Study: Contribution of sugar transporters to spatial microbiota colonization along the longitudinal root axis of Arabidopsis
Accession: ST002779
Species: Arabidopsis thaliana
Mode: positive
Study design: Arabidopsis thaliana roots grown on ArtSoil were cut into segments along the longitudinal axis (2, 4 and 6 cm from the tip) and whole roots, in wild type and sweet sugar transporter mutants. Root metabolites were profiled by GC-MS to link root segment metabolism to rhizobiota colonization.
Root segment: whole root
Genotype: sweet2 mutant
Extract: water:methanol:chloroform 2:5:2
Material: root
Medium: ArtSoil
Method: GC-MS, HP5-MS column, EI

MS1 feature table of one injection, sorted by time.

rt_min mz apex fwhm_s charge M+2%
22.87 296.1 3.9e3 2 - -
22.87 324.9 3.1e3 3 1 -
22.87 297.0 2.9e3 2 1 -
22.87 370.1 2.7e3 2 - -
22.88 369.1 5.7e3 2 - -
22.88 401.0 4.1e3 2 1 -
22.88 505.1 2.9e3 2 1 19
23.14 482.4 2.6e3 2 1 13
23.20 297.1 9.8e3 2 1 -
23.21 232.0 5.3e3 2 - -
23.31 163.1 6.8e3 3 - -
23.31 136.0 2.4e3 3 - -
23.32 119.0 1.2e4 3 - -
23.32 143.1 6.0e3 2 - -
23.32 93.0 5.9e3 2 - -
23.32 123.1 4.3e3 3 - -
23.32 155.1 3.2e3 3 - -
23.32 199.1 2.3e3 2 - -
23.32 95.1 1.1e4 2 - -
23.32 121.1 1.1e4 2 - -
23.32 145.1 1.0e4 2 - -
23.32 255.1 9.7e3 3 1 -
23.32 81.1 9.7e3 3 - -
23.32 107.1 8.9e3 2 - -
23.32 159.1 8.7e3 2 - -
23.32 109.1 7.9e3 2 - -
23.32 71.1 7.7e3 3 - -
23.32 342.3 7.2e3 2 - -
23.32 91.1 6.4e3 3 - -
23.32 160.1 5.3e3 2 - -
23.32 213.1 5.1e3 2 - -
23.32 120.0 5.1e3 2 - -
23.32 173.1 4.8e3 2 - -
23.32 111.1 4.6e3 3 - -
23.32 67.0 4.6e3 3 - -
23.32 146.1 4.1e3 3 - -
23.32 203.1 4.0e3 3 - -
23.32 157.0 3.7e3 3 - -
23.32 457.4 3.3e3 2 1 13
23.32 137.1 3.2e3 3 - -
